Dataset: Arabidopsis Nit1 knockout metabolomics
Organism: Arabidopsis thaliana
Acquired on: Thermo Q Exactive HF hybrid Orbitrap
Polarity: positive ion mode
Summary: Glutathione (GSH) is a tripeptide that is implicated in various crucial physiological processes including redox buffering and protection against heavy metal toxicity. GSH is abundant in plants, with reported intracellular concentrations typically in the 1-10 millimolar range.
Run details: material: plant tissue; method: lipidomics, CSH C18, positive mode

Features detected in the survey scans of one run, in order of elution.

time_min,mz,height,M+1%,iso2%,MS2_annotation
4.32,573.488,1.6e8,41,-,
4.32,745.503,4.4e7,47,12,C40H74O10P+
4.32,850.597,6.3e6,66,18,
4.33,762.529,1.7e8,47,13,PG 34:3; C40H73O10P [M+NH4]+
4.35,575.504,1.0e8,38,9,
4.35,852.561,7.4e7,52,16,PI 34:2; C43H79O13P [M+NH4]+
4.35,806.570,4.6e7,52,12,C46H81NO8P+
4.35,835.534,4.0e7,48,14,C43H79O13P [M+H]+
4.37,738.508,2.5e8,46,12,PE 36:5; C41H72NO8P [M+H]+
4.38,768.555,3.8e7,50,13,
4.38,982.648,2.0e7,54,21,
4.38,816.517,6.5e6,55,17,
4.38,754.541,2.4e7,45,12,MGDG 33:4; C42H72O10 [M+NH4]+
4.38,149.024,2.3e7,-,-,C8H5O3+
4.38,987.603,8.8e6,60,19,
4.38,716.568,5.9e6,43,12,
4.40,730.540,3.8e7,47,11,C40H77NO8P+
4.43,760.514,1.0e7,45,-,PS 34:2; C40H74NO10P [M+H]+
4.43,688.492,6.2e6,42,11,C37H71NO8P+
4.44,186.058,1.1e7,8,-,
4.44,149.024,1.9e7,-,-,C8H5O3+
4.45,747.503,8.0e6,45,13,
4.48,714.508,1.0e7,42,12,C39H73NO8P+
4.48,862.572,8.0e6,47,17,
4.49,279.159,4.0e7,18,2,
4.49,149.024,2.7e7,9,-,C8H5O3+
4.49,602.479,2.1e7,42,8,DG 34:6; C37H60O5 [M+NH4]+
4.49,731.543,1.4e7,-,-,
4.49,794.570,1.4e7,49,11,C45H80NO8P [M+H]+
4.49,130.159,1.3e7,11,-,C8H20N+
4.49,846.587,1.1e7,55,-,
4.49,391.285,9.1e6,26,3,
4.49,205.086,7.1e6,11,-,C12H13O3+
4.51,764.545,4.5e7,42,12,PG 34:2; C40H75O10P [M+NH4]+
4.51,575.504,3.9e7,40,8,
4.51,848.582,6.0e6,47,-,
4.52,747.519,1.1e7,44,14,C40H75O10P [M+H]+
4.53,784.557,8.5e6,44,13,
4.54,773.518,1.2e7,49,14,
4.55,742.548,1.8e7,40,11,
4.55,770.569,1.3e7,-,-,
4.55,778.537,6.9e6,49,-,C42H78NO8P [M+Na]+
4.57,756.555,2.9e9,47,12,
4.57,768.562,1.0e8,50,-,
4.57,189.135,3.1e7,11,-,
4.57,189.141,2.0e7,12,-,
4.57,189.386,1.4e7,-,-,
4.57,589.483,1.1e7,41,-,C37H65O5+
4.57,189.391,9.1e6,-,-,
4.61,782.571,2.0e9,49,14,
4.61,932.632,3.7e8,53,17,
4.61,591.499,3.9e7,40,9,
4.61,195.639,2.1e7,-,-,
4.61,195.645,1.3e7,-,-,
4.61,195.890,1.0e7,-,-,
4.61,335.258,8.6e6,25,-,C21H35O3+
4.61,313.274,7.9e6,18,-,C19H37O3+
4.61,195.895,6.2e6,-,-,
4.61,573.488,5.9e6,36,-,
4.62,812.556,2.1e7,51,11,SQDG 32:0; C41H78O12S [M+NH4]+
4.64,958.647,5.8e7,57,18,
4.66,337.274,6.5e6,24,-,
4.66,794.579,5.1e8,50,15,
4.66,549.488,1.2e8,38,8,C35H65O4+
4.66,615.499,6.6e7,43,11,C39H67O5+
4.66,721.503,2.5e7,38,12,C38H73O10P [M+H]+
4.66,799.533,1.7e7,49,16,
4.67,738.529,8.5e7,43,10,PG 32:1; C38H73O10P [M+NH4]+
4.67,822.611,8.1e6,53,15,
4.68,554.515,9.2e6,40,10,C34H68NO4+
4.68,744.555,6.6e7,45,13,C41H78NO8P [M+H]+
4.68,716.568,6.4e7,43,12,C40H78NO9+
4.68,838.572,8.5e6,43,17,
4.70,130.159,1.2e7,-,-,C8H20N+
4.74,714.508,6.1e8,44,11,PE 34:3; C39H72NO8P [M+H]+
4.74,740.524,3.9e8,46,12,PE 36:4; C41H74NO8P [M+H]+
4.74,764.545,7.0e7,45,13,PG 34:2; C40H75O10P [M+NH4]+
4.74,575.504,6.8e7,40,8,
4.74,808.586,6.6e7,50,14,
4.74,747.518,1.7e7,48,13,C40H76O10P+
4.74,178.624,6.1e6,12,-,
4.74,984.664,5.6e6,-,-,
4.76,770.571,2.1e7,49,14,C43H80NO8P [M+H]+
4.78,149.024,2.3e7,9,-,C8H5O3+
4.78,820.595,1.0e7,50,15,
4.78,784.549,9.7e6,50,13,C43H79NO9P+
4.78,392.778,7.6e6,57,-,
4.78,391.285,6.3e6,32,68,
4.79,279.159,3.1e7,18,2,
4.79,399.363,1.3e7,31,4,
4.79,825.550,8.1e6,51,18,
4.81,690.508,6.5e6,-,-,C37H73NO8P+
4.81,787.534,5.9e6,46,14,
4.82,702.508,7.9e6,44,-,PE 33:2; C38H72NO8P [M+H]+
4.82,700.574,6.0e6,52,11,
4.83,149.024,1.9e7,-,-,C8H5O3+
4.84,732.555,6.8e7,45,11,
4.84,411.363,7.5e6,34,4,C29H47O+
4.86,770.571,5.8e7,48,12,C43H80NO8P [M+H]+
4.86,551.504,1.6e7,38,8,C35H67O4+
4.86,740.547,1.0e7,42,12,
4.89,130.159,1.4e7,-,-,C8H20N+
4.89,149.024,2.3e7,-,-,C8H5O3+
4.89,186.058,1.2e7,7,-,
4.91,796.586,1.8e7,50,14,C45H83NO8P+
4.91,786.574,7.1e6,45,13,
4.92,577.520,2.7e7,40,9,C37H69O4+
4.92,766.560,2.3e7,45,12,PG 34:1; C40H77O10P [M+NH4]+
4.92,749.535,6.2e6,41,11,C40H77O10P [M+H]+
4.94,780.552,1.2e7,49,14,C42H80NO8P [M+Na]+
4.94,466.535,1.1e7,33,5,
4.96,758.571,2.0e9,47,12,C42H81NO8P+
4.96,189.639,2.1e7,12,-,
4.96,189.645,1.4e7,12,-,
4.96,189.890,9.8e6,-,-,
4.96,189.895,6.2e6,-,-,
4.99,934.647,1.3e8,54,17,
4.99,130.159,1.3e7,-,-,C8H20N+
4.99,717.591,7.5e6,51,19,SM 35:1;O2; C40H81N2O6P [M+H]+
5.00,630.510,1.5e7,44,11,DG 36:6; C39H64O5 [M+NH4]+
5.00,337.274,7.8e6,23,-,C21H37O3+
5.00,575.504,6.1e6,38,-,C37H67O4+
5.01,939.602,1.1e7,54,16,
5.01,313.274,1.1e7,25,-,C19H37O3+
5.03,784.586,6.7e8,49,13,
5.03,874.618,1.1e7,58,18,
5.03,806.568,7.1e6,43,-,
5.03,196.143,7.1e6,12,-,
5.03,728.524,6.4e6,40,14,
5.03,573.489,5.6e6,34,-,
5.04,770.579,2.6e8,48,13,
5.04,775.534,3.8e7,48,12,
5.04,591.499,3.5e7,42,9,
5.04,960.663,1.1e7,68,-,
5.04,335.258,7.3e6,21,-,
5.06,413.378,5.3e7,32,5,
5.07,796.594,1.4e8,52,16,
5.07,617.515,1.7e7,44,12,C39H69O5+
5.09,801.550,4.1e7,47,14,
5.12,810.602,3.1e7,51,13,C46H84NO8P [M+H]+
5.13,746.571,1.6e7,46,12,
5.14,716.524,6.1e8,44,11,PE 34:2; C39H74NO8P [M+H]+
5.14,179.128,6.6e6,-,-,
5.14,732.555,6.2e6,35,13,
5.15,784.587,6.9e8,49,13,
5.15,196.143,7.2e6,14,-,
5.15,923.518,6.8e6,58,34,
5.19,960.663,5.6e7,56,18,
5.19,619.530,5.8e6,47,11,C39H70O5 [M+H]+
5.20,742.540,6.8e7,47,11,PE 36:3; C41H76NO8P [M+H]+
5.20,556.531,9.4e6,35,-,
5.20,149.024,2.6e7,-,-,C8H5O3+
5.20,965.619,2.4e7,51,18,
5.20,445.368,1.4e7,28,6,C29H49O3+
5.20,391.285,8.9e6,23,8,
5.20,822.610,5.5e6,54,18,
5.21,919.559,8.0e6,63,22,
5.21,431.385,7.2e6,20,-,
5.23,430.381,1.8e7,-,-,
5.23,766.560,8.0e6,41,-,PG 34:1; C40H77O10P [M+NH4]+
5.24,907.524,2.0e8,75,42,
5.24,577.520,9.1e6,38,10,C37H69O4+
5.24,429.373,8.6e6,-,-,
5.29,772.586,6.0e7,48,13,C43H82NO8P [M+H]+
5.29,768.555,1.6e7,49,15,
5.29,929.505,1.1e7,79,37,
5.29,953.618,8.5e6,57,20,
5.29,392.778,7.0e6,48,-,
5.29,716.524,6.7e6,48,11,PE 34:2; C39H74NO8P [M+H]+
5.29,948.663,6.6e6,49,21,
5.30,397.383,1.7e7,34,5,
5.31,149.024,2.5e7,-,-,C8H5O3+
5.31,784.550,9.2e6,52,12,C43H79NO9P+
5.32,742.540,1.5e8,47,12,PE 36:3; C41H76NO8P [M+H]+
5.32,798.602,1.8e7,53,16,C45H85NO8P+
5.32,680.599,6.1e6,52,14,C45H78NO3+
5.32,764.521,6.6e6,43,16,C41H76NO8P [M+Na]+
5.34,789.550,6.6e6,51,14,
5.34,784.592,6.5e6,49,-,
5.35,734.571,1.7e7,45,11,
5.38,915.603,1.7e7,55,17,
5.38,910.648,1.3e7,53,16,
5.39,611.556,7.2e6,48,11,
5.41,637.481,8.0e6,41,9,C39H66O5 [M+Na]+
5.42,632.526,5.8e7,42,10,DG 36:5; C39H66O5 [M+NH4]+
5.42,782.568,7.0e6,43,-,
5.45,760.586,4.0e8,46,12,C42H82NO8P [M+H]+
5.45,579.535,3.0e7,42,9,C37H71O4+
5.45,936.663,3.0e7,55,18,
5.45,768.576,1.9e7,44,11,PG 34:0; C40H79O10P [M+NH4]+
5.45,313.274,1.1e7,21,-,C19H37O3+
5.45,941.618,7.8e6,59,21,
5.45,751.550,6.3e6,42,13,
5.45,730.539,6.0e6,54,20,PE 35:2; C40H76NO8P [M+H]+
5.45,772.594,9.1e7,48,13,
5.47,777.550,2.7e7,45,14,
5.50,149.024,2.4e7,-,-,C8H5O3+
5.53,907.523,3.1e7,74,39,
5.53,803.565,9.7e6,51,14,
5.53,798.610,9.3e6,49,-,
5.54,149.024,2.3e7,-,-,C8H5O3+
5.55,494.566,4.8e7,38,7,C34H72N+
5.58,786.602,4.3e8,49,13,C44H85NO8P+
5.58,808.584,1.9e7,48,12,
5.59,962.679,8.5e6,60,23,
5.62,812.617,1.1e7,54,14,C46H87NO8P+
5.62,718.539,1.1e7,41,10,PE 34:1; C39H76NO8P [M+H]+
5.62,967.634,1.1e7,59,20,
5.66,798.610,8.8e6,51,15,
5.67,803.566,1.7e7,51,14,
5.67,800.656,8.1e6,60,17,
5.68,149.024,2.3e7,-,-,C8H5O3+
5.74,149.024,2.1e7,-,-,C8H5O3+
5.74,789.617,8.4e6,59,18,
5.74,784.661,3.9e7,59,18,
5.74,749.624,1.9e7,57,16,C53H81O2+
5.75,744.555,4.4e7,46,12,
5.75,774.602,6.9e6,46,14,
5.75,766.537,5.9e6,48,14,
5.78,812.618,1.1e7,49,-,C46H87NO8P+
5.79,149.024,2.3e7,-,-,C8H5O3+
5.84,149.024,2.4e7,-,-,C8H5O3+
5.85,608.526,1.4e8,43,10,
5.85,613.481,5.5e7,40,10,
5.85,784.661,8.6e6,52,18,
5.85,636.557,7.6e6,46,12,
5.85,591.499,7.4e6,40,9,
5.85,749.624,5.9e6,68,17,C53H81O2+
5.85,634.541,2.5e7,44,-,
5.85,639.497,8.0e6,46,11,
5.89,663.455,2.2e8,47,11,
5.89,680.481,9.9e7,46,12,
5.89,750.559,5.7e7,54,14,
5.89,708.513,2.5e7,48,13,
5.89,552.536,2.2e7,37,8,Cer 35:1;O2; C35H69NO3 [M+H]+
5.89,764.575,2.2e7,52,13,
5.89,534.525,6.8e6,42,9,Cer 35:1;O2; C35H69NO3 [M+H-H2O]+
5.89,574.518,5.7e6,38,7,
5.90,685.436,1.2e7,52,13,
5.94,779.565,4.0e7,50,14,
5.95,774.610,2.8e7,45,13,
5.95,149.024,2.3e7,10,-,C8H5O3+
6.01,943.634,9.4e6,53,20,
6.01,749.624,9.3e6,57,18,
6.02,550.629,1.5e7,44,9,
6.04,149.024,2.1e7,-,-,C8H5O3+
6.07,784.661,1.6e7,56,18,
6.08,788.618,4.4e7,50,15,C44H87NO8P+
6.08,816.657,2.1e7,55,15,
6.08,186.058,1.2e7,-,-,
6.08,838.639,6.5e6,-,-,C46H89NO10 [M+Na]+
6.10,864.655,1.1e7,53,17,
6.11,805.581,7.8e6,49,14,
6.13,885.554,4.4e7,63,23,
6.13,842.673,4.0e7,51,16,
6.13,680.621,6.8e6,44,-,C42H82NO5+
6.19,893.544,4.8e8,74,40,
6.19,892.537,4.7e7,-,-,
6.21,522.598,1.3e7,39,7,
6.21,768.578,1.3e7,52,16,
6.21,748.661,8.1e6,58,16,C50H86NO3+
6.27,679.619,3.3e7,58,15,
6.27,749.624,7.1e6,55,16,
6.28,697.629,2.2e7,54,15,
6.28,732.667,1.3e7,54,16,C50H86NO2+
6.28,737.622,1.1e7,56,14,
6.29,885.554,1.0e7,63,-,
6.32,610.541,1.9e8,42,9,
6.32,615.496,6.4e7,42,10,
6.32,149.024,2.8e7,-,-,C8H5O3+
6.32,784.661,2.5e7,61,17,
6.32,575.504,9.8e6,42,10,C37H67O4+
6.32,638.573,9.4e6,43,10,
6.32,313.274,6.9e6,21,-,
6.32,337.274,5.8e6,25,-,
6.38,149.024,2.3e7,-,-,C8H5O3+
6.43,442.405,6.4e6,35,6,
6.45,580.546,1.3e7,43,10,
6.45,149.024,2.4e7,-,-,C8H5O3+
6.48,565.567,6.7e6,39,8,
6.48,893.544,8.2e7,72,38,
6.52,149.024,3.2e7,-,-,C8H5O3+
6.52,636.557,1.3e7,43,10,DG 36:3; C39H70O5 [M+NH4]+
6.52,641.512,7.2e6,38,11,
6.56,679.619,7.2e6,-,-,
6.61,149.024,3.1e7,-,-,C8H5O3+
6.61,680.621,9.7e6,40,9,C42H81NO5 [M+H]+
6.61,569.436,6.3e6,42,7,
6.62,545.509,1.5e7,43,8,
6.67,789.617,2.0e7,55,16,
6.68,784.662,4.6e7,59,18,
6.68,749.624,4.3e7,56,17,
6.73,548.505,7.0e7,39,8,C35H66NO3+
6.74,844.689,4.4e7,52,14,C48H93NO10 [M+H]+
6.74,149.024,2.5e7,-,-,C8H5O3+
6.74,866.670,1.8e7,54,15,C48H93NO10 [M+Na]+
6.74,682.635,6.5e6,42,10,C42H84NO5+
6.82,149.024,2.5e7,-,-,C8H5O3+
6.86,149.024,2.9e7,-,-,C8H5O3+
6.86,872.638,7.1e6,57,17,
6.97,301.141,6.0e6,-,-,
6.99,149.024,2.7e7,-,-,C8H5O3+
6.99,638.573,7.1e6,42,11,DG 36:2; C39H72O5 [M+NH4]+
6.99,643.528,6.2e6,43,11,
7.05,800.618,1.1e7,49,14,PE 40:2; C45H86NO8P [M+H]+
7.05,816.724,7.9e6,61,20,
7.08,149.024,3.0e7,-,-,C8H5O3+
7.10,784.661,8.9e6,55,17,
7.10,798.641,5.7e6,61,14,
7.14,149.024,2.5e7,-,-,C8H5O3+
7.14,747.681,9.4e6,60,18,
7.16,149.024,3.0e7,-,-,C8H5O3+
7.16,765.692,6.2e6,66,20,
7.20,787.601,5.9e6,65,-,
7.21,782.645,1.3e7,60,-,
7.21,747.609,1.2e7,62,-,
7.27,871.575,1.0e9,62,20,
7.27,217.890,1.1e7,20,-,
7.27,893.556,1.0e7,-,-,
7.27,826.634,7.4e6,53,14,PE 42:3; C47H88NO8P [M+H]+
7.27,217.896,7.0e6,18,-,
7.27,218.140,6.6e6,-,-,
7.29,149.023,2.1e7,-,-,C8H5O3+
7.29,682.635,1.3e7,46,13,C42H83NO5 [M+H]+
7.29,894.559,6.2e6,36,-,
7.37,149.024,2.9e7,-,-,C8H5O3+
7.37,508.546,6.4e6,41,7,
7.39,894.701,6.6e6,59,19,
7.39,748.612,5.7e6,32,8,
7.40,872.719,2.7e7,57,17,
7.40,814.672,8.7e6,59,21,
7.41,832.242,7.4e7,83,68,
7.41,854.688,2.9e7,64,20,C53H92NO7+
7.44,871.574,4.2e8,62,20,
7.44,648.609,1.7e8,51,13,
7.44,614.573,2.9e7,34,8,
7.44,613.571,2.2e7,-,-,
7.44,893.556,1.5e7,59,19,
7.44,579.535,1.3e7,41,11,C37H71O4+
7.44,782.646,1.2e7,62,-,
7.44,630.598,8.9e6,48,12,
7.44,619.528,7.6e6,45,10,
7.46,784.659,6.6e6,52,13,
7.51,149.024,3.5e7,-,-,C8H5O3+
7.54,620.577,6.6e6,49,9,C43H74NO+
7.54,666.640,9.1e6,46,11,C42H84NO4+
7.62,149.024,3.4e7,8,-,C8H5O3+
7.62,301.141,7.0e6,18,3,
7.67,732.666,6.6e6,61,19,C50H86NO2+
7.70,768.667,2.1e8,59,18,
7.70,828.649,3.5e7,54,15,PE 42:2; C47H90NO8P [M+H]+
7.70,773.621,2.4e7,57,16,
7.70,751.640,9.7e6,62,19,C53H83O2+
7.72,648.609,1.4e8,48,12,
7.72,613.571,1.2e7,45,10,
7.72,630.598,5.7e6,48,10,
7.74,149.024,2.9e7,-,-,C8H5O3+
7.86,861.659,7.7e6,57,18,
7.86,856.704,2.0e7,63,19,
7.86,668.656,1.0e7,47,13,
7.87,149.024,2.8e7,-,-,C8H5O3+
7.91,149.023,3.7e7,8,-,C8H5O3+
7.94,906.261,2.5e8,86,77,
7.96,301.141,8.0e6,-,-,
8.00,149.024,2.9e7,-,-,C8H5O3+
8.03,149.024,2.9e7,-,-,C8H5O3+
8.03,536.577,8.0e6,39,9,
8.07,607.567,5.3e7,42,9,C39H75O4+
8.07,647.559,3.6e7,42,9,
8.07,814.672,3.2e7,58,18,
8.07,341.305,8.7e6,23,3,C21H41O3+
8.07,818.688,6.5e6,51,18,C50H92NO7+
8.07,642.604,8.7e7,44,10,DG 36:0; C39H76O5 [M+NH4]+
8.17,301.141,7.7e6,19,2,
8.21,694.672,6.6e6,50,-,
8.24,688.640,6.2e6,54,15,C48H82NO+
8.27,832.704,4.7e7,56,17,Sitoindoside I; C51H90O7 [M+NH4]+
8.28,397.383,1.9e7,35,4,
8.30,856.680,6.0e6,-,-,PE 44:2; C49H94NO8P [M+H]+
8.30,537.445,6.3e7,39,8,
8.30,536.438,3.8e7,-,-,
8.30,837.659,8.4e6,50,15,
8.31,581.436,9.1e6,47,11,C41H57O2+
8.33,716.672,1.1e9,55,15,
8.33,179.164,1.1e7,14,-,
8.33,179.170,7.8e6,16,-,
8.33,341.321,6.6e6,25,-,C25H41+
8.33,179.415,6.4e6,-,-,
8.33,477.446,5.7e6,44,-,C35H57+
8.34,698.661,4.2e7,54,16,
8.34,681.634,1.1e8,54,14,
8.34,721.626,7.1e7,53,16,
8.34,850.618,6.6e6,55,22,
8.36,149.023,2.2e7,-,-,C8H5O3+
8.37,676.604,7.1e6,-,-,C46H78NO2+
8.41,149.024,3.0e7,-,-,C8H5O3+
8.41,980.280,2.6e8,94,88,
8.44,714.656,9.5e6,57,-,
8.45,149.024,3.1e7,-,-,C8H5O3+
8.49,864.634,9.5e7,61,24,
